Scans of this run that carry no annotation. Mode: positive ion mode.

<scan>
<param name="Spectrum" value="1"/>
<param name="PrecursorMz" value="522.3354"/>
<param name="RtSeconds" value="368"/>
<MZ>104.103 124.994 184.066 185.069 258.096 339.274 504.324 522.330</MZ>
<y>17 9 100 8 4 15 6 15</y>
</scan>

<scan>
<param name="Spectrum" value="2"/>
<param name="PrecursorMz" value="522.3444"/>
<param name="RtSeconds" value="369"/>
<MZ>104.105 124.997 184.070 185.073 258.103 339.281 340.283 504.333 522.343</MZ>
<y>19 6 100 8 3 9 3 4 17</y>
</scan>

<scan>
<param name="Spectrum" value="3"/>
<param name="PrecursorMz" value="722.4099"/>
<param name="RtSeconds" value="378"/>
<MZ>134.063 163.966 184.069 235.171 238.073 241.057 274.096 337.949 354.122 400.203 440.984 459.461 461.350 532.502 557.161 578.328 589.909 681.892</MZ>
<y>10 8 100 11 8 8 10 8 12 9 9 9 12 9 9 9 9 11</y>
</scan>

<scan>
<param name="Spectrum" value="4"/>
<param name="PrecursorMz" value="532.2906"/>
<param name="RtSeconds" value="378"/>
<MZ>97.062 107.083 117.068 133.103 149.124 157.104 175.138 184.069 187.150 271.239 299.156 332.288 342.237 389.251 389.293 391.274 392.278 393.280</MZ>
<y>6 14 6 8 6 8 7 12 6 7 6 7 6 8 12 100 23 9</y>
</scan>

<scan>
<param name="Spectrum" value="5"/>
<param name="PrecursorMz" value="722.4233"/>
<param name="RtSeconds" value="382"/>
<MZ>104.104 109.098 117.074 140.928 184.073 185.076 222.086 266.199 267.976 291.974 381.658 407.195 438.180 472.303 475.215 499.119 503.048 577.329</MZ>
<y>8 8 9 8 100 13 15 9 8 8 8 13 8 8 8 8 9 12</y>
</scan>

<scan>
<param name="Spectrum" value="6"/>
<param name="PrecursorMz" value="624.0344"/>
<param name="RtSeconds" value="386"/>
<MZ>393.967 455.981 477.991 540.006 558.015 622.029</MZ>
<y>4 4 7 17 5 100</y>
</scan>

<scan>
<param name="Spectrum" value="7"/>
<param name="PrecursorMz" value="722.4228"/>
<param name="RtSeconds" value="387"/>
<MZ>135.115 184.073 185.077 222.086 224.110 255.182 271.099 282.109 354.120 369.214 393.365 478.661 521.670 545.411 577.333 584.108 622.042 720.565</MZ>
<y>8 100 15 8 7 7 7 17 7 7 7 8 8 7 8 7 8 8</y>
</scan>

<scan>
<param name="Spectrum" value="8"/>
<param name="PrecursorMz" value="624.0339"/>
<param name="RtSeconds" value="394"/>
<MZ>184.073 393.970 413.975 415.968 455.989 475.990 477.990 540.004 558.016 622.029</MZ>
<y>3 6 3 3 4 4 5 18 4 100</y>
</scan>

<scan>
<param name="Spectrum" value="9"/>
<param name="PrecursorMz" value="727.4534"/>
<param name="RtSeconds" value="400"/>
<MZ>104.104 115.041 121.107 155.009 179.113 184.071 185.077 271.994 277.172 339.278 344.167 350.781 402.022 441.302 476.962 483.719 499.061 727.454</MZ>
<y>6 8 6 11 7 26 16 6 7 11 6 6 7 9 7 6 7 100</y>
</scan>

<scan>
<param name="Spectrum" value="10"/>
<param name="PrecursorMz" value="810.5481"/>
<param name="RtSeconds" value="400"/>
<MZ>117.086 133.085 175.100 177.115 184.071 185.077 191.100 208.000 247.204 255.151 265.152 273.213 291.228 299.178 338.223 563.642 627.534 810.542</MZ>
<y>8 10 15 9 100 9 11 9 17 10 10 10 41 13 11 9 14 23</y>
</scan>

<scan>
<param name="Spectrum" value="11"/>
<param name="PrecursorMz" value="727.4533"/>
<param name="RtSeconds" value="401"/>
<MZ>184.073 223.088 265.254 269.068 282.315 308.995 337.265 338.267 339.281 343.207 383.238 419.310 434.158 453.250 589.541 641.347 648.993 727.455</MZ>
<y>23 5 4 4 5 4 7 5 6 4 9 4 4 5 7 4 4 100</y>
</scan>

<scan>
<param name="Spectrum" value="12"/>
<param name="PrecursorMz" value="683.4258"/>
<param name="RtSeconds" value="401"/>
<MZ>133.066 152.058 184.071 209.091 215.085 278.175 285.090 339.279 339.947 361.157 383.092 425.337 463.044 511.177 513.251 622.015 634.692 683.426</MZ>
<y>6 5 11 5 5 7 6 6 6 6 6 6 6 6 6 6 6 100</y>
</scan>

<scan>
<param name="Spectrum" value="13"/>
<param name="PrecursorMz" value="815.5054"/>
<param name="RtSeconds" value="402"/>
<MZ>111.046 130.065 152.061 184.072 207.994 247.198 267.255 269.052 341.306 441.198 443.083 475.210 491.352 529.206 631.559 666.366 812.609 815.507</MZ>
<y>5 5 6 100 6 7 5 5 8 6 5 8 5 5 6 5 6 80</y>
</scan>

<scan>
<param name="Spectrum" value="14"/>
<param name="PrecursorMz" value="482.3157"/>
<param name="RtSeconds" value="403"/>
<MZ>97.094 98.988 109.112 110.076 121.063 142.027 155.006 184.066 216.066 217.971 310.302 311.308 339.285 341.298 342.301 343.307 380.821 449.265</MZ>
<y>6 5 7 6 6 5 11 6 9 7 25 6 7 100 21 7 6 5</y>
</scan>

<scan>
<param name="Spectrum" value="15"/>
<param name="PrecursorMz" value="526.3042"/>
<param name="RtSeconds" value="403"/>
<MZ>98.983 104.105 106.048 109.099 124.998 135.113 155.007 173.018 184.070 230.830 339.283 341.298 341.372 342.300 345.202 354.293 355.302 421.253</MZ>
<y>11 7 7 9 6 6 20 8 19 5 12 100 5 25 5 13 10 8</y>
</scan>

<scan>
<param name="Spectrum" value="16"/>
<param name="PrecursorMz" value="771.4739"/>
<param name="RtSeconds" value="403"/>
<MZ>142.867 184.070 186.075 221.075 249.253 325.371 332.266 339.212 341.287 402.423 437.691 489.165 567.529 585.271 629.523 653.260 655.367 771.469</MZ>
<y>4 29 4 3 3 3 5 4 4 3 4 3 3 3 5 3 3 100</y>
</scan>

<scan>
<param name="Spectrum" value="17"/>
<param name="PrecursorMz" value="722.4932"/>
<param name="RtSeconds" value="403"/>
<MZ>133.084 149.093 165.086 177.110 184.070 209.113 221.134 247.202 248.205 266.175 281.105 291.223 292.222 419.179 420.182 466.220 579.327 722.497</MZ>
<y>33 10 18 15 100 8 11 31 14 9 11 20 13 10 11 9 10 20</y>
</scan>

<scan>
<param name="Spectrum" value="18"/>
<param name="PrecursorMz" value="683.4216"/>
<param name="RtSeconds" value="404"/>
<MZ>105.071 184.073 217.101 223.051 235.160 241.095 357.136 359.111 359.250 365.126 372.206 378.184 396.032 501.035 520.750 621.995 663.435 683.422</MZ>
<y>3 5 3 3 4 3 3 3 3 4 4 3 3 3 3 6 3 100</y>
</scan>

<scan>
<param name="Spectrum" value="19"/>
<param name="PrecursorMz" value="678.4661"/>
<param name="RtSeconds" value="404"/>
<MZ>121.062 133.086 147.079 163.070 165.087 177.111 184.066 193.118 209.113 221.137 247.206 265.157 273.222 291.225 335.258 661.439 662.443 678.462</MZ>
<y>22 83 22 16 20 27 37 18 16 17 59 16 23 100 26 33 18 27</y>
</scan>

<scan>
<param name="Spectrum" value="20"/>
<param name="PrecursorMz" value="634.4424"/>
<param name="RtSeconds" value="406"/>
<MZ>121.060 133.082 134.087 163.108 165.089 177.110 184.067 193.114 209.111 210.107 221.140 247.199 273.221 291.226 317.240 491.288 617.411 618.411</MZ>
<y>17 73 19 19 35 59 24 22 18 16 18 100 17 77 19 18 22 20</y>
</scan>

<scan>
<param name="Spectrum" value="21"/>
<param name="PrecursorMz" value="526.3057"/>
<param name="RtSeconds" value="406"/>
<MZ>98.984 104.105 106.047 124.999 155.007 166.066 173.019 184.070 185.074 339.283 341.298 342.300 354.294 506.361 507.361 524.361</MZ>
<y>7 27 3 7 18 3 5 100 11 3 62 11 5 5 4 16</y>
</scan>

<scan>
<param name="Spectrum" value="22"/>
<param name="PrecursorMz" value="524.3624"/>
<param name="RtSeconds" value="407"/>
<MZ>98.982 104.106 124.998 155.009 166.061 173.017 184.070 185.073 258.101 341.300 341.361 342.301 354.294 421.265 506.350 524.361</MZ>
<y>4 24 9 7 6 4 100 8 6 37 4 5 4 3 5 24</y>
</scan>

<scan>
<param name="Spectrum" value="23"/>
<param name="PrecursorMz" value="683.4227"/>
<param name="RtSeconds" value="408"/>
<MZ>167.007 184.071 207.128 210.238 227.119 273.210 335.120 371.216 416.277 433.824 454.165 457.144 506.233 508.575 534.686 568.680 581.157 683.423</MZ>
<y>2 6 3 2 2 2 2 2 2 2 3 2 2 2 2 2 2 100</y>
</scan>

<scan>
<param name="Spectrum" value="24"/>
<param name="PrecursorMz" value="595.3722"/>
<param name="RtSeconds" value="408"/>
<MZ>149.099 166.127 184.066 214.112 247.203 255.028 281.129 292.237 325.210 331.166 405.152 413.697 462.879 467.839 509.258 514.220 593.257 595.372</MZ>
<y>2 2 3 3 2 2 2 4 3 2 3 2 2 2 4 2 2 100</y>
</scan>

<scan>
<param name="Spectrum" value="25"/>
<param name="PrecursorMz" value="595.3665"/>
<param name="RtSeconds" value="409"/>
<MZ>133.086 135.112 155.068 156.072 184.071 199.088 200.094 214.117 259.102 318.219 327.220 413.969 469.227 473.039 480.269 509.270 510.347 595.366</MZ>
<y>2 2 2 2 4 1 3 2 2 2 2 1 2 1 2 3 1 100</y>
</scan>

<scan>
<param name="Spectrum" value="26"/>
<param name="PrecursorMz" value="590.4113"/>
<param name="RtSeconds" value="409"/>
<MZ>121.063 133.082 147.074 163.112 165.087 166.084 177.105 209.112 247.198 248.198 273.212 291.225 292.232 313.204 359.208 573.384 574.387 590.411</MZ>
<y>26 48 32 15 39 17 49 21 65 17 15 100 23 15 15 26 22 23</y>
</scan>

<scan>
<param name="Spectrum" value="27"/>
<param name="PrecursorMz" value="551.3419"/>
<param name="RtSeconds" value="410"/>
<MZ>146.065 155.065 156.073 163.022 170.084 184.068 199.092 271.138 301.132 366.350 396.769 425.213 437.035 465.234 466.243 493.214 548.610 551.341</MZ>
<y>1 1 2 1 2 10 3 2 2 1 2 2 1 3 2 2 2 100</y>
</scan>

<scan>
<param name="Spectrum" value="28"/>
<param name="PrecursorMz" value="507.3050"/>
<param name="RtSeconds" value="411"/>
<MZ>112.046 135.109 139.108 142.057 155.066 171.056 184.062 200.092 230.099 243.108 287.137 292.035 367.267 368.266 377.014 381.177 421.206 507.304</MZ>
<y>2 2 2 5 2 4 3 2 2 1 2 1 14 4 2 2 4 100</y>
</scan>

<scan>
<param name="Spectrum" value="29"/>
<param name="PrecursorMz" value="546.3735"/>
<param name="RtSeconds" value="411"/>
<MZ>121.059 133.079 146.973 147.074 165.082 177.105 184.064 209.106 247.194 248.198 291.217 292.223 301.126 335.245 403.211 404.221 529.361 530.361</MZ>
<y>34 67 27 25 66 48 44 27 87 50 100 22 21 36 29 25 42 21</y>
</scan>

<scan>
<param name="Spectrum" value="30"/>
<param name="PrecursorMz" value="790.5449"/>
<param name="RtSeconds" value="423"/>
<MZ>109.096 184.069 185.073 186.071 264.261 339.286 340.280 341.291 352.277 373.217 603.522 605.537 605.640 606.541 607.550 651.105 702.260 787.580</MZ>
<y>8 100 12 8 7 10 6 6 11 6 15 73 8 37 12 6 6 9</y>
</scan>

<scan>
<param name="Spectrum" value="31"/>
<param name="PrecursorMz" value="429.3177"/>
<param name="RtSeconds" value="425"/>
<MZ>133.065 141.093 159.113 166.060 169.029 173.040 176.906 295.183 307.133 315.180 316.195 331.200 355.201 358.240 367.307 389.236 398.281 429.317</MZ>
<y>11 4 4 4 4 5 4 6 4 4 4 4 4 5 4 4 4 100</y>
</scan>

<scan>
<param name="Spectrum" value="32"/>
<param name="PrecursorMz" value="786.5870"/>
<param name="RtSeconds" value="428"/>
<MZ>125.000 179.111 184.069 184.113 185.072 232.075 239.117 265.240 267.262 346.694 396.122 436.251 484.711 503.318 603.516 604.524 605.538 786.590</MZ>
<y>5 3 100 3 11 3 3 4 4 3 3 3 3 4 8 4 14 9</y>
</scan>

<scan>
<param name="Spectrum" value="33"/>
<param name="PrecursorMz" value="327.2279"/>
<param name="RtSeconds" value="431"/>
<MZ>104.104 119.089 121.069 133.106 140.048 159.116 165.024 171.009 187.109 197.094 220.910 222.096 230.897 237.881 238.928 243.878 246.093 327.228</MZ>
<y>7 10 8 10 6 8 7 7 6 7 7 7 7 8 7 7 7 100</y>
</scan>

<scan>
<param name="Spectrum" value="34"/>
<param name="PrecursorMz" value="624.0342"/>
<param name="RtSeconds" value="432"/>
<MZ>331.954 351.959 393.969 413.977 455.980 475.992 477.988 540.005 558.013 622.029 624.035</MZ>
<y>4 3 5 3 3 3 10 16 7 100 5</y>
</scan>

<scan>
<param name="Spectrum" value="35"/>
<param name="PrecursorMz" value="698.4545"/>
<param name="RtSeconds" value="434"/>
<MZ>125.001 184.073 185.082 222.090 267.267 282.133 339.286 341.304 419.173 419.270 439.347 440.037 440.339 494.277 640.363 664.456 696.404 698.458</MZ>
<y>7 100 7 6 5 6 10 5 6 6 12 5 6 6 5 12 5 13</y>
</scan>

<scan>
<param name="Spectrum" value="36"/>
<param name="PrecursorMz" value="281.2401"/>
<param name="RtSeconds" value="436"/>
<MZ>95.085 107.084 108.091 119.082 121.023 127.960 128.989 139.111 149.021 149.054 150.023 157.887 159.113 167.039 186.939 191.177 221.077 225.127</MZ>
<y>11 5 4 6 4 4 4 4 100 8 13 6 6 4 4 4 4 4</y>
</scan>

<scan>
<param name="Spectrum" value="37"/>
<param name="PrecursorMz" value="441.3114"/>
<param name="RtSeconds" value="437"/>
<MZ>146.980 153.085 165.083 169.022 171.045 175.012 201.045 231.072 245.071 247.100 247.196 275.063 275.982 327.226 331.122 337.172 373.225 387.183</MZ>
<y>13 16 14 16 10 44 10 17 12 11 14 22 10 16 100 14 13 16</y>
</scan>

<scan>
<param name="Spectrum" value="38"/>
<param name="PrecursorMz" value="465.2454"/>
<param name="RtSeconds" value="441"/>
<MZ>101.125 152.056 169.031 177.015 194.942 263.110 294.322 295.327 308.218 337.169 337.208 376.808 397.195 405.698 409.180 413.308 463.313 465.246</MZ>
<y>8 12 8 9 9 9 23 13 9 9 10 8 10 8 20 9 100 80</y>
</scan>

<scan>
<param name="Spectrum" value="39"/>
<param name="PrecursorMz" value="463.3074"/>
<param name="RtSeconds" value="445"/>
<MZ>144.027 156.043 175.019 218.161 219.036 242.931 245.990 246.043 251.000 262.980 263.103 294.316 312.328 328.210 331.134 332.131 409.180 463.306</MZ>
<y>10 10 13 13 14 12 10 11 11 11 10 17 12 13 19 11 16 100</y>
</scan>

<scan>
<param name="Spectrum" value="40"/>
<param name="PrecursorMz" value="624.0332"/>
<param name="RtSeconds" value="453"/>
<MZ>184.072 327.227 413.979 455.990 477.990 540.007 558.018 622.029 624.035</MZ>
<y>3 4 3 4 6 16 5 100 3</y>
</scan>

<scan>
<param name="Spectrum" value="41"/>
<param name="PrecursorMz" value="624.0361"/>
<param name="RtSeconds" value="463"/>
<MZ>331.953 393.971 455.985 475.994 477.986 540.005 558.018 622.029 624.027</MZ>
<y>3 4 4 4 6 19 7 100 3</y>
</scan>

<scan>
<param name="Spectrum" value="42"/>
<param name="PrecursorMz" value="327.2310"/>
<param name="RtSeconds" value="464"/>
<MZ>97.071 107.098 133.064 137.064 168.093 172.050 185.211 186.224 187.227 191.136 201.171 219.864 233.903 254.904 260.959 268.000 287.011 327.231</MZ>
<y>14 11 12 11 11 11 12 21 12 11 11 12 11 11 11 12 11 100</y>
</scan>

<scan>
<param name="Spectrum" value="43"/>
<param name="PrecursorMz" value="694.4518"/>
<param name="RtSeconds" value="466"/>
<MZ>67.975 120.107 124.998 173.082 184.071 185.075 227.122 271.066 300.843 305.252 319.220 327.223 327.289 389.254 395.244 417.702 511.386 639.349</MZ>
<y>10 10 19 11 100 14 11 10 14 18 10 14 10 10 11 11 21 10</y>
</scan>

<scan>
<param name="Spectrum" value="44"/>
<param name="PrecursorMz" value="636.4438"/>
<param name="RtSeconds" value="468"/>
<MZ>133.060 159.083 184.069 184.103 185.071 186.080 215.046 217.158 255.205 259.011 265.240 279.198 335.098 483.251 493.382 497.369 573.780 634.428</MZ>
<y>7 8 100 13 9 9 7 7 7 7 8 7 10 8 13 8 7 9</y>
</scan>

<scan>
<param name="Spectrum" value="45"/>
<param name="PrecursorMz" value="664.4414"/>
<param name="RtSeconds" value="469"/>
<MZ>96.086 121.097 125.087 138.063 138.122 184.069 265.164 281.181 317.038 324.905 357.192 387.150 389.245 481.370 482.376 539.981 622.023 623.021</MZ>
<y>6 10 7 6 7 100 7 6 8 6 7 7 7 9 8 9 23 8</y>
</scan>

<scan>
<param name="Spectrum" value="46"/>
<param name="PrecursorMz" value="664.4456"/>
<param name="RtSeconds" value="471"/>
<MZ>95.081 107.048 118.093 136.111 184.070 185.114 263.141 308.161 327.232 408.698 478.322 481.374 482.379 509.825 510.341 514.174 622.018 664.455</MZ>
<y>7 7 7 7 100 8 7 8 13 7 8 20 10 8 8 8 34 11</y>
</scan>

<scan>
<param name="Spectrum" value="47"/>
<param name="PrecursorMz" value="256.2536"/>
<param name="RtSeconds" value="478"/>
<MZ>100.072 102.093 116.101 117.957 133.096 149.096 153.122 157.869 162.118 171.115 172.164 187.140 199.076 210.881 214.209 220.226 233.895 256.254</MZ>
<y>7 12 12 9 7 7 12 7 7 7 8 11 7 8 7 8 9 100</y>
</scan>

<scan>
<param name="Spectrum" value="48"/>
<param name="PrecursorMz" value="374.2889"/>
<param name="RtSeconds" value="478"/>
<MZ>115.954 121.965 123.003 123.114 147.981 156.919 197.029 245.124 255.230 266.082 282.067 288.061 289.117 298.827 303.175 357.305 359.149 374.290</MZ>
<y>11 10 9 11 9 11 10 10 10 11 11 18 10 9 10 10 11 100</y>
</scan>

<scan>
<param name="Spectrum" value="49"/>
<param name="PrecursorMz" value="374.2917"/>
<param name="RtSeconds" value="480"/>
<MZ>94.993 100.968 109.096 119.083 121.059 134.074 145.009 175.118 211.034 221.850 229.181 245.924 272.149 275.917 297.974 330.229 338.106 374.291</MZ>
<y>8 7 7 7 7 8 7 7 8 7 8 8 12 8 7 7 7 100</y>
</scan>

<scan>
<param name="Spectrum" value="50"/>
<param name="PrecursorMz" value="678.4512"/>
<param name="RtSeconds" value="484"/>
<MZ>111.114 156.016 184.069 185.071 186.072 195.094 207.132 233.035 313.268 317.194 374.103 374.295 410.213 475.117 495.387 496.380 566.550 676.444</MZ>
<y>5 4 100 10 6 7 4 4 4 4 4 10 4 4 8 8 4 5</y>
</scan>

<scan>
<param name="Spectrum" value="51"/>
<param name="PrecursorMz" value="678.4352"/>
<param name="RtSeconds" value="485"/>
<MZ>124.995 151.147 184.015 184.065 185.065 186.069 203.108 212.964 339.225 375.234 383.255 401.151 493.344 495.385 496.391 535.500 676.418 678.441</MZ>
<y>8 4 4 100 5 4 4 5 6 4 4 4 4 12 4 4 7 13</y>
</scan>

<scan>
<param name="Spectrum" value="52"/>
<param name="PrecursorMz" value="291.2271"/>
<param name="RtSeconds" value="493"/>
<MZ>95.087 109.100 115.964 124.084 133.970 134.069 146.955 159.110 173.911 177.050 179.102 180.107 183.002 184.922 193.001 235.170 237.175 274.103</MZ>
<y>11 12 19 11 16 14 13 13 13 13 100 20 13 12 12 13 12 12</y>
</scan>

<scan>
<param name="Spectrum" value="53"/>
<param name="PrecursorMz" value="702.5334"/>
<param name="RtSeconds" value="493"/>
<MZ>139.118 161.094 184.069 185.070 223.089 241.993 265.252 302.098 313.271 315.309 339.282 340.283 507.327 517.383 531.338 561.507 603.396 641.359</MZ>
<y>12 13 90 20 13 13 15 14 16 12 100 14 12 13 12 17 17 12</y>
</scan>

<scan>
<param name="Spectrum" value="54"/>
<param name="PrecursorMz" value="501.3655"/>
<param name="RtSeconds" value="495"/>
<MZ>82.931 119.082 131.083 134.849 154.995 165.049 175.148 184.063 194.002 208.959 245.210 247.091 299.956 361.235 392.998 418.813 469.412 501.363</MZ>
<y>10 13 13 10 10 10 10 11 11 10 10 9 10 10 9 11 11 100</y>
</scan>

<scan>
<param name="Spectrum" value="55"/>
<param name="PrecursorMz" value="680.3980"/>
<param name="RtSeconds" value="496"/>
<MZ>109.100 109.126 124.995 155.100 156.105 184.069 185.071 222.104 229.141 242.133 267.266 339.224 341.301 342.297 351.247 495.392 496.399 677.464</MZ>
<y>20 5 7 6 8 100 13 5 7 6 8 7 6 7 6 72 25 6</y>
</scan>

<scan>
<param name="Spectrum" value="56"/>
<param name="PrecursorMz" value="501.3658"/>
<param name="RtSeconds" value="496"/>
<MZ>112.080 181.020 192.982 194.931 214.905 258.898 283.281 285.010 295.149 315.090 319.231 354.880 362.284 383.457 403.118 409.931 416.858 501.364</MZ>
<y>10 10 9 11 10 9 8 10 9 8 9 8 9 9 9 9 9 100</y>
</scan>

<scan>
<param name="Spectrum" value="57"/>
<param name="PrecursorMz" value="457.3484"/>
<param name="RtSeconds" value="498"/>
<MZ>95.085 119.086 136.933 160.903 171.032 173.012 195.964 228.977 275.231 284.120 310.175 327.238 378.104 402.719 413.311 414.293 443.136 457.348</MZ>
<y>7 7 7 7 8 7 13 11 7 8 7 8 8 9 6 7 7 100</y>
</scan>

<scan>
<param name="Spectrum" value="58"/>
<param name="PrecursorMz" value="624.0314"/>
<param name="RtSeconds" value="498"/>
<MZ>413.975 475.991 477.989 540.003 541.011 558.012 622.027 624.037</MZ>
<y>3 4 6 14 3 7 100 3</y>
</scan>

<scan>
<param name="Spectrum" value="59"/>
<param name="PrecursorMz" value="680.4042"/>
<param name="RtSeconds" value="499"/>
<MZ>109.099 111.115 125.000 155.104 184.070 185.075 242.137 268.261 299.160 331.137 341.299 344.217 354.295 495.397 496.399 497.398 498.384 678.457</MZ>
<y>7 5 12 5 100 6 6 4 4 4 4 4 7 61 18 9 4 12</y>
</scan>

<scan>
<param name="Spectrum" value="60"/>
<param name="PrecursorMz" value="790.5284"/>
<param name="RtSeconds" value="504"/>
<MZ>95.084 109.099 124.992 184.066 185.071 186.068 247.231 265.242 267.255 340.281 341.289 352.269 603.510 604.517 605.526 606.530 607.539 788.577</MZ>
<y>5 5 5 100 12 5 5 9 5 5 6 8 10 5 57 24 7 4</y>
</scan>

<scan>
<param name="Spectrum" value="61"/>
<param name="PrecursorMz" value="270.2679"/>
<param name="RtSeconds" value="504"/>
<MZ>102.087 115.958 117.067 119.080 133.094 143.080 144.142 156.080 157.142 160.006 173.121 173.162 195.134 215.135 229.211 252.264 258.206 270.268</MZ>
<y>15 10 6 7 10 9 6 6 7 7 9 6 7 10 7 7 6 100</y>
</scan>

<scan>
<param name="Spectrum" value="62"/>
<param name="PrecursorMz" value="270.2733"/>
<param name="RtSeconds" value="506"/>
<MZ>105.074 115.962 138.142 145.099 150.092 155.083 159.110 169.103 185.087 189.127 197.138 198.107 201.160 210.136 213.118 227.175 231.080 270.274</MZ>
<y>9 8 8 14 8 8 11 7 8 7 10 9 10 13 7 8 7 100</y>
</scan>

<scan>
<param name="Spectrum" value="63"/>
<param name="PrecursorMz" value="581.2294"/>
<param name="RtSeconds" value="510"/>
<MZ>141.064 179.105 184.062 198.997 217.147 239.042 301.123 337.018 338.015 393.078 397.360 398.370 437.170 448.962 469.101 525.168 526.174 579.316</MZ>
<y>24 23 15 13 19 18 20 18 16 18 19 13 13 14 31 100 32 14</y>
</scan>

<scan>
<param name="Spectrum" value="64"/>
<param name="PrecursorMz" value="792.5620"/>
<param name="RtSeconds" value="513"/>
<MZ>106.048 135.118 184.071 185.078 186.077 265.248 266.258 267.262 268.279 339.279 341.304 342.303 352.280 603.531 604.531 605.542 606.550 607.547</MZ>
<y>6 6 47 11 8 16 6 14 6 5 13 5 10 10 8 100 73 23</y>
</scan>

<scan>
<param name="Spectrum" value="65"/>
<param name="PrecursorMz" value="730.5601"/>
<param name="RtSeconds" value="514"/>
<MZ>92.095 158.995 184.070 184.105 185.076 212.066 247.243 264.271 292.017 337.263 339.282 340.282 376.311 392.287 435.804 591.566 592.541 664.940</MZ>
<y>8 8 100 16 10 8 10 12 8 17 38 11 9 14 8 9 11 9</y>
</scan>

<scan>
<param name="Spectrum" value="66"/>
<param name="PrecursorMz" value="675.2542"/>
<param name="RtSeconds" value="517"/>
<MZ>124.995 155.019 155.103 169.128 184.066 273.847 276.998 349.290 351.236 359.916 367.057 398.149 409.155 438.458 489.171 499.948 531.359 675.259</MZ>
<y>10 11 11 11 100 11 10 13 24 11 11 11 16 13 13 11 12 77</y>
</scan>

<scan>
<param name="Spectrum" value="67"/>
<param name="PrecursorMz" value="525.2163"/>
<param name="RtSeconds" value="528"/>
<MZ>95.083 109.098 111.070 124.998 149.093 163.102 184.066 195.936 295.226 305.130 320.182 341.288 355.144 391.150 457.210 467.188 485.237 525.216</MZ>
<y>7 6 7 6 7 8 8 7 7 7 10 16 7 10 7 8 7 100</y>
</scan>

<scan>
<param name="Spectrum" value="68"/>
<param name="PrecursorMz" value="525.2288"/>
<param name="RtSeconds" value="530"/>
<MZ>78.086 121.095 123.119 133.079 155.001 184.068 209.150 260.063 293.051 297.060 328.920 332.006 339.219 341.303 346.111 361.159 473.057 525.231</MZ>
<y>8 7 7 8 7 17 10 7 7 7 8 8 7 14 7 13 8 100</y>
</scan>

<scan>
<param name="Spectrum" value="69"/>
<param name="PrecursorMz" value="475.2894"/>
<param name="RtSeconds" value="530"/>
<MZ>95.087 153.067 156.129 193.030 237.026 245.947 251.044 252.045 271.066 278.967 291.203 307.107 308.108 363.167 364.169 364.215 394.136 419.228</MZ>
<y>8 8 8 8 9 8 100 17 8 8 10 80 21 75 26 8 8 11</y>
</scan>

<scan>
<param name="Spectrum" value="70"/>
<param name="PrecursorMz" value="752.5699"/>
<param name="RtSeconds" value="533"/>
<MZ>91.055 147.121 162.136 184.075 185.135 204.089 264.269 282.267 330.286 339.286 361.278 362.284 363.296 377.001 382.039 390.311 392.294 466.331</MZ>
<y>25 25 18 100 22 34 26 15 17 17 52 27 17 14 17 19 27 18</y>
</scan>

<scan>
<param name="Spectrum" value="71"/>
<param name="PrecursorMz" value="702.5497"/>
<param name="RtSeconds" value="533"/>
<MZ>173.129 184.074 207.214 266.285 313.272 326.040 337.207 337.274 339.293 340.291 364.262 365.275 404.014 420.868 438.655 448.497 529.421 561.548</MZ>
<y>9 55 9 13 23 10 10 11 100 24 27 10 9 13 11 10 9 11</y>
</scan>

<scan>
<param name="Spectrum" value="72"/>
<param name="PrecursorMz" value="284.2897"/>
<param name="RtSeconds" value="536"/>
<MZ>102.088 107.082 115.963 121.099 123.119 157.054 159.117 171.113 173.126 183.110 199.137 210.890 220.872 225.182 228.888 233.894 243.209 284.288</MZ>
<y>25 13 19 28 21 13 23 22 13 19 14 25 25 14 31 16 16 100</y>
</scan>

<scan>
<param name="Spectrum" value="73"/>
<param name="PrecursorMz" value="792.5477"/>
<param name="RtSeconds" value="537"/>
<MZ>109.098 123.115 124.998 135.114 184.070 185.072 247.237 265.248 267.262 339.282 341.298 352.279 354.296 603.530 604.527 605.539 606.542 607.552</MZ>
<y>5 5 4 4 43 9 5 7 6 9 11 9 4 4 4 100 49 11</y>
</scan>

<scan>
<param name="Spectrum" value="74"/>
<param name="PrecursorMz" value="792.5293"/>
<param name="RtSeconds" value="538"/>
<MZ>109.099 111.108 127.143 135.111 184.065 185.066 186.068 247.227 265.240 267.260 339.273 341.292 352.268 354.281 421.249 605.523 606.528 607.523</MZ>
<y>4 4 4 4 61 11 7 4 7 10 7 8 8 5 5 100 55 14</y>
</scan>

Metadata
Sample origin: Homo sapiens
Mass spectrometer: maXis
Method: organic extract, maXis
Material: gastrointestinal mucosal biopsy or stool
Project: Human dataset
